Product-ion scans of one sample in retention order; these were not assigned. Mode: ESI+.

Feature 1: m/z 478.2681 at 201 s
1. 86.0985;435
2. 110.0719;242
3. 116.0715;161
4. 120.0809;202
5. 129.1034;641
6. 183.1505;278
7. 185.1641;999
8. 186.1243;244
9. 187.1078;384
10. 201.1229;440
11. 211.1437;177
12. 213.1590;477
13. 215.1400;204
14. 244.1676;186
15. 277.1160;184
16. 283.1748;569
17. 330.2026;183
18. 398.2389;178

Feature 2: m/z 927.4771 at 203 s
1. 215.1396;135
2. 229.1185;184
3. 229.1532;174
4. 230.1116;127
5. 244.1286;240
6. 325.1910;320
7. 342.1255;170
8. 373.1715;184
9. 440.2128;140
10. 471.2542;691
11. 472.2521;277
12. 553.3021;142
13. 586.2781;164
14. 587.2784;161
15. 668.3188;159
16. 781.4058;310
17. 925.4876;221
18. 927.4872;999

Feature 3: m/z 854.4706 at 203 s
1. 228.1352;122
2. 229.1523;125
3. 328.1614;129
4. 341.2175;149
5. 356.1866;122
6. 425.1810;107
7. 527.2958;108
8. 538.2628;280
9. 539.2623;111
10. 555.2854;596
11. 556.2887;174
12. 623.3505;108
13. 640.3777;125
14. 651.3444;365
15. 652.3419;147
16. 668.3734;999
17. 669.3740;450
18. 854.4691;280

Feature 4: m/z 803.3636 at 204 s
1. 215.1357;92
2. 229.1580;228
3. 483.2137;145
4. 487.2270;81
5. 488.2553;110
6. 534.2484;88
7. 545.2554;84
8. 558.2517;999
9. 559.2518;229
10. 560.2523;97
11. 575.2149;148
12. 576.2050;85
13. 674.3087;82
14. 799.3859;87
15. 800.3708;130
16. 800.4312;163
17. 801.4115;225
18. 803.3670;452

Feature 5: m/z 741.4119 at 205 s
1. 120.0810;136
2. 129.1014;127
3. 199.1112;120
4. 203.1038;103
5. 213.1577;134
6. 215.1389;97
7. 227.1016;480
8. 229.1529;184
9. 244.1284;240
10. 303.1657;183
11. 340.1884;299
12. 373.1706;201
13. 454.2252;167
14. 529.2595;999
15. 530.2662;262
16. 738.3360;114
17. 739.3520;99
18. 741.4133;146

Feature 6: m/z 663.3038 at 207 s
1. 86.0971;190
2. 120.0816;196
3. 129.1054;278
4. 147.0767;267
5. 157.1334;203
6. 159.0889;236
7. 169.0966;200
8. 173.1259;196
9. 197.1272;274
10. 201.1216;630
11. 215.1393;534
12. 228.1359;179
13. 229.1164;999
14. 229.1510;182
15. 230.1187;261
16. 243.1296;200
17. 263.1384;194
18. 345.1381;205

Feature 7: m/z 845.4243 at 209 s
1. 171.1163;77
2. 215.1419;96
3. 227.0999;164
4. 229.1564;109
5. 243.1324;91
6. 258.1412;96
7. 341.1810;151
8. 344.1819;151
9. 356.1431;84
10. 372.1863;76
11. 429.2336;80
12. 442.2695;95
13. 487.2376;999
14. 488.2486;236
15. 529.2440;84
16. 714.3361;75
17. 843.4525;159
18. 845.4325;384

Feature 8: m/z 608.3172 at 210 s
1. 101.0726;521
2. 120.0799;440
3. 187.1044;440
4. 201.1211;638
5. 211.1447;559
6. 229.1516;553
7. 231.1069;482
8. 244.1644;477
9. 246.1421;438
10. 249.1207;608
11. 259.1084;999
12. 263.0991;480
13. 276.1347;567
14. 344.1774;977
15. 345.1768;441
16. 362.1703;639
17. 387.1644;855
18. 608.3188;517

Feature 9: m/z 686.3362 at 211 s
1. 147.0752;246
2. 187.1061;236
3. 211.1410;435
4. 215.1375;230
5. 229.1132;249
6. 229.1535;999
7. 232.1263;382
8. 242.1509;247
9. 244.1281;259
10. 279.1332;290
11. 324.2267;238
12. 326.2046;309
13. 459.2092;768
14. 472.2385;232
15. 620.3208;229
16. 683.3249;225
17. 684.4199;526
18. 686.3375;952

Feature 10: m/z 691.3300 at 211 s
1. 120.0829;56
2. 129.1049;102
3. 136.0754;209
4. 185.0893;67
5. 201.1252;98
6. 215.1375;62
7. 217.0834;66
8. 229.1203;81
9. 229.1528;379
10. 230.1579;80
11. 261.1286;53
12. 300.1169;53
13. 300.1594;59
14. 326.2071;999
15. 327.2106;261
16. 366.1259;101
17. 404.1471;115
18. 463.1771;132

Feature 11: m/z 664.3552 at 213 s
1. 86.1003;60
2. 187.1123;58
3. 201.1202;84
4. 213.1594;64
5. 215.1385;379
6. 216.1399;75
7. 217.1163;62
8. 227.1012;73
9. 229.1518;86
10. 230.1131;76
11. 247.1099;999
12. 248.1131;122
13. 279.1332;65
14. 371.1543;66
15. 546.2518;60
16. 640.4144;92
17. 662.3225;56
18. 664.3491;84

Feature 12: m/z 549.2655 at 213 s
1. 110.0735;453
2. 129.1014;608
3. 132.1015;434
4. 136.0746;443
5. 159.0900;524
6. 171.1154;411
7. 173.1280;460
8. 187.1075;586
9. 201.1203;634
10. 202.0835;791
11. 215.1372;563
12. 219.1343;999
13. 229.1193;412
14. 230.0772;575
15. 263.1396;549
16. 270.1801;499
17. 285.1527;419
18. 302.1150;416

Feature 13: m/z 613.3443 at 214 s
1. 86.0984;288
2. 129.1040;235
3. 189.1237;193
4. 199.1813;344
5. 215.1394;264
6. 217.1227;179
7. 227.1743;226
8. 229.1541;317
9. 258.1068;250
10. 312.1547;347
11. 342.2020;256
12. 356.2184;233
13. 371.1936;262
14. 389.2014;179
15. 413.2367;219
16. 429.2340;999
17. 430.2292;249
18. 484.2737;182

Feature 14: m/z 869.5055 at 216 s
1. 272.1573;503
2. 341.2161;140
3. 371.2234;210
4. 467.2606;407
5. 485.2737;347
6. 499.2870;145
7. 552.3492;155
8. 570.2840;235
9. 570.3592;308
10. 580.3409;961
11. 581.3477;270
12. 598.3537;999
13. 599.3561;348
14. 628.3223;186
15. 666.3466;187
16. 683.3688;297
17. 684.3768;125
18. 869.5052;898

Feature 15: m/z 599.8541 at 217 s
1. 120.0817;138
2. 143.1175;120
3. 171.1115;144
4. 185.1619;137
5. 187.0722;167
6. 187.1076;130
7. 201.1226;227
8. 229.1169;296
9. 229.1542;999
10. 245.1184;160
11. 263.1400;463
12. 272.1635;133
13. 342.2030;101
14. 357.1796;120
15. 371.2259;148
16. 376.1819;154
17. 417.2350;125
18. 599.8570;592

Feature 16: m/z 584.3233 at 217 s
1. 86.0973;63
2. 129.1024;148
3. 183.1487;840
4. 184.1507;102
5. 201.1221;122
6. 204.1310;67
7. 211.1431;658
8. 212.1448;98
9. 215.1368;104
10. 229.1527;301
11. 244.1252;64
12. 286.1755;107
13. 308.1938;100
14. 357.2066;66
15. 424.2162;117
16. 479.2553;999
17. 479.7556;556
18. 480.2560;140

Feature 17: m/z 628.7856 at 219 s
1. 105.0674;315
2. 129.1025;93
3. 147.1142;133
4. 173.1286;83
5. 181.0619;140
6. 188.1021;95
7. 199.0739;167
8. 201.1221;145
9. 215.1390;113
10. 216.0965;999
11. 217.1013;136
12. 229.1522;176
13. 278.1516;87
14. 343.1973;91
15. 345.1400;232
16. 522.2732;417
17. 523.2748;103
18. 628.7871;179

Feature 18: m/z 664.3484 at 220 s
1. 171.1116;146
2. 201.1210;192
3. 217.1368;999
4. 218.1377;155
5. 219.1299;152
6. 229.1541;246
7. 243.1351;160
8. 245.1328;492
9. 263.1390;191
10. 300.1553;242
11. 415.2183;258
12. 542.2869;834
13. 542.7912;795
14. 543.2941;238
15. 661.3582;170
16. 662.3028;178
17. 662.3416;172
18. 664.3450;220

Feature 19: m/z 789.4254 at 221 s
1. 129.1006;104
2. 199.1432;76
3. 201.1219;79
4. 215.1382;114
5. 229.1219;96
6. 229.1509;152
7. 243.1363;104
8. 245.1154;105
9. 286.1347;91
10. 314.1707;76
11. 326.1730;116
12. 328.1078;72
13. 357.1722;108
14. 385.2033;105
15. 455.2337;86
16. 457.2601;93
17. 787.4277;98
18. 789.4301;999

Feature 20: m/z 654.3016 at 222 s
1. 143.1184;999
2. 171.1144;853
3. 173.1270;122
4. 187.1060;180
5. 187.1440;136
6. 201.1244;355
7. 203.1071;173
8. 215.1346;253
9. 225.1562;144
10. 229.1129;148
11. 229.1526;255
12. 244.1280;242
13. 270.1801;624
14. 371.2248;122
15. 407.1919;124
16. 637.2562;191
17. 652.3481;125
18. 654.2980;279

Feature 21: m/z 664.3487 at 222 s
1. 159.0926;233
2. 187.1083;192
3. 199.1059;169
4. 215.1385;276
5. 217.1370;999
6. 229.1165;155
7. 229.1549;628
8. 231.0961;175
9. 245.1298;400
10. 263.1346;168
11. 402.1987;148
12. 415.2252;189
13. 542.2889;644
14. 542.7887;326
15. 546.2848;170
16. 661.3250;260
17. 662.3400;155
18. 664.3577;251

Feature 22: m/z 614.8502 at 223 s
1. 129.1014;209
2. 183.1499;185
3. 201.1232;606
4. 211.1421;279
5. 215.1376;211
6. 229.1167;999
7. 229.1514;205
8. 244.1273;890
9. 245.0902;185
10. 251.1017;230
11. 258.1431;283
12. 262.1143;330
13. 302.1487;779
14. 329.2166;514
15. 357.2108;470
16. 502.2674;400
17. 515.3001;203
18. 543.2926;271

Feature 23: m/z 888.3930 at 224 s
1. 187.1061;115
2. 213.0882;105
3. 273.1557;93
4. 279.0981;154
5. 288.0990;126
6. 300.1509;89
7. 312.1493;95
8. 367.1984;96
9. 376.1478;250
10. 401.2002;999
11. 402.2057;157
12. 423.2206;110
13. 435.1814;92
14. 454.2310;108
15. 489.2311;133
16. 611.3382;371
17. 612.3552;135
18. 888.3896;658

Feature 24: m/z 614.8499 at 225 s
1. 129.1013;154
2. 159.0879;140
3. 183.1482;177
4. 201.1242;384
5. 227.1759;145
6. 229.1164;579
7. 229.1551;197
8. 244.1283;392
9. 258.1441;171
10. 259.1256;204
11. 262.1154;192
12. 285.1551;146
13. 302.1501;999
14. 329.2172;306
15. 330.1651;157
16. 357.2102;458
17. 502.2672;196
18. 543.2911;180

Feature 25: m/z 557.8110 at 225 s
1. 86.0981;131
2. 120.0808;131
3. 129.1014;156
4. 172.1176;206
5. 199.1805;135
6. 201.0900;129
7. 201.1220;146
8. 215.1371;242
9. 217.1367;999
10. 218.1405;179
11. 227.1742;139
12. 228.1353;224
13. 229.1535;197
14. 245.1309;330
15. 247.1095;168
16. 260.1938;146
17. 272.1234;132
18. 486.2925;275

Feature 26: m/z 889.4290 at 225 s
1. 187.1077;167
2. 211.1425;163
3. 229.1522;242
4. 235.1116;94
5. 263.1355;171
6. 312.1550;250
7. 376.1466;274
8. 391.1942;171
9. 401.2010;999
10. 402.2048;105
11. 423.2275;100
12. 435.1673;118
13. 489.2320;163
14. 586.2833;107
15. 611.3408;493
16. 612.3358;128
17. 800.3879;163
18. 889.4286;282

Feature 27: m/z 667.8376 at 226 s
1. 155.0821;177
2. 186.0887;69
3. 201.0897;69
4. 203.1374;100
5. 215.1392;145
6. 226.1179;338
7. 229.1175;65
8. 229.1556;102
9. 244.1269;79
10. 260.1596;61
11. 357.2122;999
12. 358.2065;248
13. 403.1982;177
14. 404.1962;69
15. 566.7736;77
16. 567.2723;61
17. 602.2888;77
18. 667.8466;78

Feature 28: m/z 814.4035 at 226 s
1. 229.1532;236
2. 242.1474;133
3. 288.1516;191
4. 316.1263;216
5. 353.1829;206
6. 370.2068;163
7. 373.1470;332
8. 392.1808;188
9. 457.2537;134
10. 474.1952;298
11. 502.1996;250
12. 522.2747;439
13. 580.3427;244
14. 598.3540;650
15. 811.4164;143
16. 812.3671;161
17. 812.4921;999
18. 814.4031;318

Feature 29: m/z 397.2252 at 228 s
1. 84.0829;119
2. 86.0990;127
3. 110.0724;133
4. 120.0818;317
5. 129.1029;999
6. 130.1058;117
7. 131.0817;160
8. 159.0776;219
9. 173.1270;357
10. 183.1158;87
11. 201.1240;132
12. 209.0938;246
13. 226.1160;432
14. 234.1440;99
15. 244.1276;435
16. 279.1721;161
17. 357.2094;94
18. 391.1975;183

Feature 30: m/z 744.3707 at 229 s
1. 217.1197;155
2. 229.1537;290
3. 244.1325;168
4. 247.1101;798
5. 248.1152;170
6. 263.1362;201
7. 283.1770;151
8. 331.1234;153
9. 342.2380;170
10. 375.2020;150
11. 402.1602;419
12. 487.2483;158
13. 513.3014;190
14. 515.2430;359
15. 529.2831;999
16. 530.2841;339
17. 553.2959;261
18. 742.4199;191

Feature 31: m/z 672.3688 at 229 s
1. 86.0990;254
2. 120.0819;304
3. 185.1647;999
4. 187.1075;276
5. 201.1211;309
6. 213.1597;751
7. 215.1378;251
8. 227.1002;304
9. 229.1557;705
10. 244.1277;261
11. 247.1117;294
12. 263.1367;318
13. 302.1534;276
14. 340.1870;287
15. 343.1963;589
16. 513.2979;234
17. 565.8018;291
18. 566.2951;305

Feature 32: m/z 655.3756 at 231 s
1. 86.0983;236
2. 129.0996;156
3. 130.0508;325
4. 147.0762;802
5. 201.1251;284
6. 212.1022;495
7. 228.1300;144
8. 229.1527;298
9. 244.1279;178
10. 260.1603;405
11. 296.1946;182
12. 325.1837;235
13. 385.2403;196
14. 471.2549;999
15. 472.2517;195
16. 486.2892;392
17. 513.2993;285
18. 584.3380;343

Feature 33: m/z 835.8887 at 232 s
1. 245.1100;366
2. 332.1271;325
3. 332.1917;318
4. 350.1336;309
5. 389.2085;747
6. 390.2156;307
7. 407.1566;365
8. 520.2518;802
9. 521.2622;359
10. 522.1830;616
11. 633.3359;504
12. 635.2670;895
13. 636.2704;606
14. 791.4138;507
15. 833.3998;833
16. 833.4515;521
17. 834.3735;445
18. 835.8933;999

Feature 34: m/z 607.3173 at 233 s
1. 120.0821;82
2. 129.1010;122
3. 147.0769;80
4. 155.0808;128
5. 159.0913;105
6. 183.1462;69
7. 185.1619;66
8. 187.1084;71
9. 188.0680;88
10. 201.1231;79
11. 205.0959;57
12. 213.1586;93
13. 215.1393;96
14. 229.1522;92
15. 244.1276;999
16. 245.1298;190
17. 246.1328;71
18. 263.1380;78

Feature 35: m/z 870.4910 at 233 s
1. 110.0724;142
2. 159.0905;153
3. 187.1077;122
4. 229.1198;175
5. 229.1525;195
6. 244.1310;237
7. 245.1088;128
8. 250.1049;187
9. 286.1761;990
10. 385.2408;273
11. 458.2590;180
12. 468.2390;305
13. 486.2528;999
14. 487.2496;206
15. 557.3139;142
16. 585.3254;832
17. 586.3249;331
18. 870.5007;216

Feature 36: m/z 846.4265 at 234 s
1. 244.1279;999
2. 245.1305;129
3. 846.4306;117

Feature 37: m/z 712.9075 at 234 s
1. 185.1634;999
2. 187.1073;248
3. 213.1571;470
4. 215.1369;153
5. 229.1528;408
6. 243.1349;316
7. 244.0944;210
8. 245.1083;155
9. 261.1433;225
10. 263.1380;172
11. 341.2159;370
12. 357.2056;153
13. 372.1778;248
14. 431.2159;174
15. 470.2586;232
16. 485.2548;162
17. 686.3671;299
18. 712.9104;310

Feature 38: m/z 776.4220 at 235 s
1. 187.1059;314
2. 189.1242;276
3. 215.1364;388
4. 229.1522;392
5. 244.0901;261
6. 263.1340;496
7. 279.1340;327
8. 290.1676;268
9. 302.1479;341
10. 331.1243;442
11. 546.2883;505
12. 547.2792;269
13. 660.3357;368
14. 661.3085;293
15. 661.3401;276
16. 773.4130;293
17. 774.4397;555
18. 776.4138;999

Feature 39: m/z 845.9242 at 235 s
1. 244.1277;999
2. 245.1300;128
3. 357.2105;44
4. 845.9249;75

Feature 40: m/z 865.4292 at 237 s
1. 86.0982;184
2. 157.1328;239
3. 185.1270;266
4. 201.1228;215
5. 229.1165;185
6. 229.1571;211
7. 300.1533;999
8. 301.1546;163
9. 334.1372;246
10. 344.1431;270
11. 385.2440;155
12. 528.2625;567
13. 529.2648;192
14. 562.2446;406
15. 633.2839;267
16. 675.3340;327
17. 676.3359;170
18. 746.3704;297

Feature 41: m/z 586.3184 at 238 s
1. 86.0967;461
2. 120.0816;999
3. 129.1041;351
4. 156.0769;334
5. 185.1622;295
6. 187.1060;794
7. 201.1238;555
8. 213.0885;259
9. 213.1209;292
10. 213.1532;294
11. 215.1355;347
12. 229.1161;351
13. 229.1542;523
14. 243.1096;375
15. 243.1334;522
16. 330.1412;407
17. 358.1924;253
18. 558.2482;262

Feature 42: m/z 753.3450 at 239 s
1. 147.0766;90
2. 173.0882;94
3. 185.1615;108
4. 187.1080;184
5. 215.1358;86
6. 229.1569;204
7. 244.1291;89
8. 263.1350;143
9. 279.1316;999
10. 280.1324;212
11. 394.1583;230
12. 395.1643;106
13. 423.2248;90
14. 601.3148;103
15. 686.3269;94
16. 751.3615;121
17. 751.4268;85
18. 753.3425;229

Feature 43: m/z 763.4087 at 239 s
1. 120.0799;207
2. 159.0943;210
3. 197.1294;286
4. 201.1252;259
5. 203.1018;999
6. 229.1520;204
7. 300.1499;405
8. 326.2036;254
9. 389.1886;235
10. 403.1999;304
11. 413.2354;283
12. 528.2714;323
13. 558.3328;302
14. 656.3441;370
15. 675.3331;230
16. 760.4213;537
17. 761.4293;273
18. 763.4157;424

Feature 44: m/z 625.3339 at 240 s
1. 120.0804;94
2. 129.1045;78
3. 147.0752;53
4. 185.1617;58
5. 187.1049;74
6. 201.1235;60
7. 211.1447;59
8. 213.1593;114
9. 214.1538;59
10. 228.1327;50
11. 229.1177;68
12. 229.1549;286
13. 246.1221;107
14. 247.1351;54
15. 263.1372;53
16. 274.1123;72
17. 622.0251;999
18. 623.0309;358

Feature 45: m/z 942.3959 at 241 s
1. 369.1230;126
2. 388.0958;204
3. 473.1840;98
4. 501.1812;379
5. 502.1856;131
6. 572.2172;417
7. 601.3309;127
8. 611.3339;111
9. 643.2589;548
10. 644.2589;172
11. 716.3685;135
12. 756.3421;407
13. 757.3453;128
14. 855.4079;274
15. 856.4139;147
16. 930.3073;111
17. 940.4872;104
18. 942.4000;999

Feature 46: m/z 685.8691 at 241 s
1. 86.1005;224
2. 136.0787;215
3. 187.1074;268
4. 187.1428;598
5. 197.1267;457
6. 199.1770;413
7. 215.1355;930
8. 216.1379;180
9. 227.1746;170
10. 229.1538;376
11. 245.1267;176
12. 263.1358;227
13. 310.1379;189
14. 310.2090;999
15. 343.1994;367
16. 444.2444;234
17. 538.2596;230
18. 685.8638;218

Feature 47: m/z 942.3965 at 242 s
1. 369.1212;97
2. 388.0948;209
3. 473.1829;148
4. 501.1809;426
5. 502.1810;106
6. 572.2184;444
7. 573.2275;103
8. 611.3401;94
9. 643.2548;651
10. 644.2563;217
11. 716.3625;136
12. 756.3411;477
13. 757.3474;215
14. 758.3444;89
15. 855.4111;335
16. 856.4021;125
17. 930.3119;111
18. 942.4025;999

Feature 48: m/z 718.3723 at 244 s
1. 86.0981;149
2. 120.0827;221
3. 129.1017;262
4. 142.0823;150
5. 155.0795;141
6. 159.0892;171
7. 199.1068;141
8. 201.1259;185
9. 212.0996;140
10. 215.1377;259
11. 229.1554;999
12. 230.1538;194
13. 243.1373;135
14. 263.1389;221
15. 295.1364;194
16. 401.2059;150
17. 436.2170;151
18. 535.2883;161

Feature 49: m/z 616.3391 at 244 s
1. 86.0988;275
2. 120.0823;292
3. 141.1023;162
4. 197.1345;185
5. 199.1781;268
6. 215.1378;290
7. 227.1742;354
8. 229.1193;155
9. 229.1512;999
10. 230.1543;161
11. 243.1330;428
12. 243.1678;201
13. 244.1102;161
14. 263.0975;167
15. 364.1477;235
16. 498.2972;180
17. 613.3483;240
18. 614.3535;168

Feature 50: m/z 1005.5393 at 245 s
1. 173.0940;71
2. 204.0854;75
3. 242.1522;74
4. 284.1402;99
5. 312.2252;129
6. 473.2225;82
7. 475.2906;114
8. 489.2287;152
9. 513.2466;90
10. 531.2583;999
11. 532.2571;416
12. 533.2595;103
13. 572.2176;91
14. 694.3152;249
15. 695.3274;155
16. 696.3215;140
17. 1003.5305;172
18. 1005.5517;522

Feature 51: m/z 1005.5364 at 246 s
1. 173.0907;111
2. 213.1221;87
3. 213.1577;99
4. 284.1349;82
5. 312.2236;156
6. 413.2071;78
7. 436.2245;144
8. 480.2809;153
9. 531.2546;999
10. 532.2516;266
11. 533.2747;80
12. 694.3127;289
13. 695.3163;88
14. 758.3965;99
15. 793.3773;85
16. 793.4345;80
17. 1002.5573;116
18. 1005.5350;679

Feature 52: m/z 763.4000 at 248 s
1. 129.1022;204
2. 159.0925;169
3. 209.1339;207
4. 215.1359;169
5. 220.1084;205
6. 229.1222;161
7. 229.1528;375
8. 232.1377;237
9. 237.1357;829
10. 345.2245;251
11. 350.2109;320
12. 416.2573;194
13. 602.3256;259
14. 603.3185;218
15. 659.3495;999
16. 660.3490;278
17. 758.4014;231
18. 761.4216;189

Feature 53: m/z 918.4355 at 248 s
1. 159.0902;346
2. 187.1089;218
3. 229.1553;322
4. 245.1244;292
5. 342.1459;215
6. 344.1768;222
7. 359.1740;395
8. 360.1782;226
9. 403.2119;266
10. 431.1976;377
11. 457.2018;205
12. 560.2601;247
13. 603.2972;649
14. 604.2970;231
15. 728.3514;235
16. 746.3480;999
17. 747.3535;567
18. 918.4299;524

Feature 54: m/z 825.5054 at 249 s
1. 183.1461;98
2. 211.1441;83
3. 227.1718;144
4. 263.1402;70
5. 284.1237;221
6. 326.1703;195
7. 369.2118;109
8. 397.2059;309
9. 473.2354;67
10. 486.2565;999
11. 487.2529;234
12. 488.2583;76
13. 562.2862;318
14. 563.2823;90
15. 596.3408;130
16. 599.3380;128
17. 623.3643;67
18. 825.5029;155

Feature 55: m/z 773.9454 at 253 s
1. 462.2641;208
2. 463.2685;68
3. 480.2758;999
4. 481.2793;308
5. 482.2792;81
6. 498.2858;140
7. 499.2898;54
8. 516.2971;161
9. 517.3005;52

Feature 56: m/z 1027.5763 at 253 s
1. 462.2626;74
2. 480.2750;999
3. 481.2773;171
4. 498.2858;182
5. 516.2968;495
6. 517.3016;90

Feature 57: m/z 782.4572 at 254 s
1. 462.2652;185
2. 463.2691;64
3. 480.2757;999
4. 481.2801;275
5. 482.2808;79
6. 498.2838;205
7. 499.2900;45
8. 516.2971;196
9. 517.3031;67
10. 538.2791;324
11. 539.2814;60

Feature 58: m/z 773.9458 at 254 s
1. 462.2652;174
2. 463.2697;54
3. 480.2759;999
4. 481.2797;318
5. 482.2776;91
6. 498.2867;157
7. 499.2899;52
8. 516.2971;105

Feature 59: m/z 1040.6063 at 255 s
1. 462.2645;100
2. 480.2769;999
3. 481.2794;332
4. 482.2769;139
5. 498.2873;226
6. 499.2941;93
7. 516.2984;493
8. 517.3013;202
9. 518.3038;60
10. 533.3193;128
11. 538.2787;196
12. 539.2778;74
13. 1031.5905;777
14. 1032.5956;452
15. 1033.5897;248
16. 1034.5970;97
17. 1035.6260;40

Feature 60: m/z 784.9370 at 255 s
1. 462.2647;190
2. 463.2696;53
3. 480.2755;999
4. 481.2774;366
5. 482.2784;94
6. 498.2872;214
7. 499.2906;52
8. 516.2966;171
9. 517.2969;55
10. 538.2784;320
11. 539.2820;83

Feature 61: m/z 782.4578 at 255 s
1. 126.0232;47
2. 462.2643;183
3. 463.2703;42
4. 480.2751;999
5. 481.2798;278
6. 482.2791;81
7. 498.2858;235
8. 499.2877;58
9. 516.2988;157
10. 517.2999;71
11. 533.3243;47
12. 538.2768;172
13. 539.2836;55

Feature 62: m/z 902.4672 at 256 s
1. 201.1362;50
2. 226.1108;71
3. 249.1265;47
4. 260.1944;70
5. 355.2603;52
6. 357.2089;999
7. 358.2138;350
8. 359.1979;55
9. 462.2841;107
10. 463.2786;95
11. 480.2653;132
12. 481.2779;46
13. 498.2875;120
14. 503.3198;44
15. 623.3237;53
16. 640.1871;50
17. 641.8844;59
18. 644.3191;50

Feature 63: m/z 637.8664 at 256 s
1. 123.0567;74
2. 199.1823;180
3. 201.0815;103
4. 213.1587;97
5. 227.1736;289
6. 229.1524;511
7. 286.1751;208
8. 296.1601;232
9. 314.1712;999
10. 326.2400;205
11. 337.2474;128
12. 338.1299;74
13. 362.2130;91
14. 385.2442;97
15. 413.2374;512
16. 415.2202;110
17. 425.3064;126
18. 480.2743;74

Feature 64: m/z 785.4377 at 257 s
1. 126.0223;46
2. 462.2661;216
3. 463.2699;90
4. 480.2749;999
5. 481.2787;283
6. 482.2786;131
7. 498.2861;300
8. 499.2885;98
9. 516.2969;197
10. 517.2967;115
11. 533.3248;55
12. 538.2812;281
13. 539.2812;72

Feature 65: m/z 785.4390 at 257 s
1. 462.2669;193
2. 463.2678;53
3. 480.2756;999
4. 481.2794;378
5. 482.2791;107
6. 498.2869;275
7. 499.2855;75
8. 514.2823;52
9. 516.2958;184
10. 517.2981;92
11. 533.3258;60
12. 538.2790;302
13. 539.2787;102

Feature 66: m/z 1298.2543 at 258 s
1. 480.2730;262
2. 496.2708;115
3. 498.2820;90
4. 516.2927;160
5. 517.2982;79
6. 518.2878;70
7. 533.3116;129
8. 1029.5900;119
9. 1030.5859;161
10. 1031.4346;64
11. 1031.5975;999
12. 1032.6002;531
13. 1033.6066;323
14. 1034.5837;123
15. 1036.6075;67
16. 1053.5637;123
17. 1054.5583;112
18. 1289.7140;67

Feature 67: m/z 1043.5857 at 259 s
1. 462.2695;116
2. 480.2776;999
3. 481.2814;314
4. 498.2876;303
5. 499.2853;165
6. 514.2795;245
7. 516.2980;451
8. 517.2948;130
9. 533.3250;103
10. 536.2570;116
11. 538.2740;260
12. 539.2819;100
13. 1029.5745;105
14. 1031.5898;883
15. 1032.5912;552
16. 1033.6025;165
17. 1034.5839;111
18. 1035.5930;85

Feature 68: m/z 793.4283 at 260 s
1. 126.0207;90
2. 337.2539;49
3. 462.2642;242
4. 463.2622;50
5. 478.2561;64
6. 480.2745;999
7. 481.2326;60
8. 481.2821;267
9. 482.2690;92
10. 498.2865;193
11. 499.2909;47
12. 514.2847;80
13. 516.2928;240
14. 517.2945;85
15. 533.3218;59
16. 536.2675;62
17. 538.2802;412
18. 539.2820;87

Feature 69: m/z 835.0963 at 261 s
1. 115.0447;49
2. 120.0801;117
3. 203.0994;999
4. 204.1075;76
5. 283.1714;51
6. 284.0898;52
7. 350.1768;67
8. 356.2571;68
9. 430.2301;50
10. 462.2611;99
11. 465.2618;55
12. 480.2757;368
13. 481.2546;64
14. 496.2722;84
15. 498.2875;102
16. 514.2833;99
17. 517.3029;59
18. 528.2786;63

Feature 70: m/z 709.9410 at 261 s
1. 86.0966;125
2. 126.0232;89
3. 169.0986;69
4. 214.1182;999
5. 215.1266;93
6. 244.1646;317
7. 245.1656;77
8. 299.2054;326
9. 327.2007;341
10. 328.2059;89
11. 357.2494;157
12. 468.2775;78
13. 470.3335;94
14. 480.2705;131
15. 521.2546;73
16. 539.2425;78
17. 546.8436;97
18. 709.9387;105

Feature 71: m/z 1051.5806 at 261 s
1. 480.2759;999
2. 481.2766;268
3. 496.2710;158
4. 498.2843;277
5. 499.2873;110
6. 514.2819;168
7. 516.2985;404
8. 517.2949;116
9. 531.3077;94
10. 533.3240;264
11. 536.2659;137
12. 537.2745;89
13. 538.2789;706
14. 539.2802;106
15. 1029.5718;115
16. 1031.5892;786
17. 1032.6006;440
18. 1033.5869;218

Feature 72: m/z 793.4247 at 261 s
1. 126.0213;96
2. 337.2487;71
3. 462.2703;353
4. 463.2674;114
5. 478.2698;95
6. 480.2747;999
7. 481.2791;325
8. 482.2777;172
9. 496.2720;122
10. 498.2822;149
11. 499.2906;165
12. 514.2764;91
13. 516.2964;152
14. 517.3149;102
15. 533.3192;134
16. 536.2524;99
17. 538.2727;292
18. 539.2855;125

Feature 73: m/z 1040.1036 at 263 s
1. 462.2661;166
2. 480.2720;736
3. 481.2757;386
4. 482.2722;114
5. 496.2723;172
6. 498.2871;344
7. 514.2812;234
8. 515.2827;111
9. 516.2990;542
10. 533.3251;176
11. 536.2638;147
12. 538.2777;230
13. 1029.5708;254
14. 1030.5824;168
15. 1031.5903;999
16. 1032.5952;512
17. 1033.5850;269
18. 1034.5959;117

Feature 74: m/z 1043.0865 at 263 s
1. 462.2643;234
2. 480.2798;999
3. 481.2874;283
4. 482.2716;135
5. 496.2699;160
6. 498.2881;338
7. 514.2781;328
8. 516.2982;406
9. 517.3008;125
10. 531.3063;168
11. 536.2629;179
12. 538.2780;212
13. 539.2811;133
14. 1029.5873;285
15. 1030.5830;181
16. 1031.5873;732
17. 1032.5964;401
18. 1033.6001;135

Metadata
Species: Mus musculus
Mass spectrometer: maXis 4G
Study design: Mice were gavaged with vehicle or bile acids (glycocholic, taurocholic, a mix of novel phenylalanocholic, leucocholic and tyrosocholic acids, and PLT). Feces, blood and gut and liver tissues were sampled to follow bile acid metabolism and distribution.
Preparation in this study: Samples extracted with methanol-water (7:3) with sulfadimethoxine internal standard; reverse phase C18 LC-MS on a maXis qTOF, positive electrospray.
Extract: methanol-water (7:3)
Material: duodenum
Treatment: glycocholic acid gavage
Title: Bile acids gavage experiment
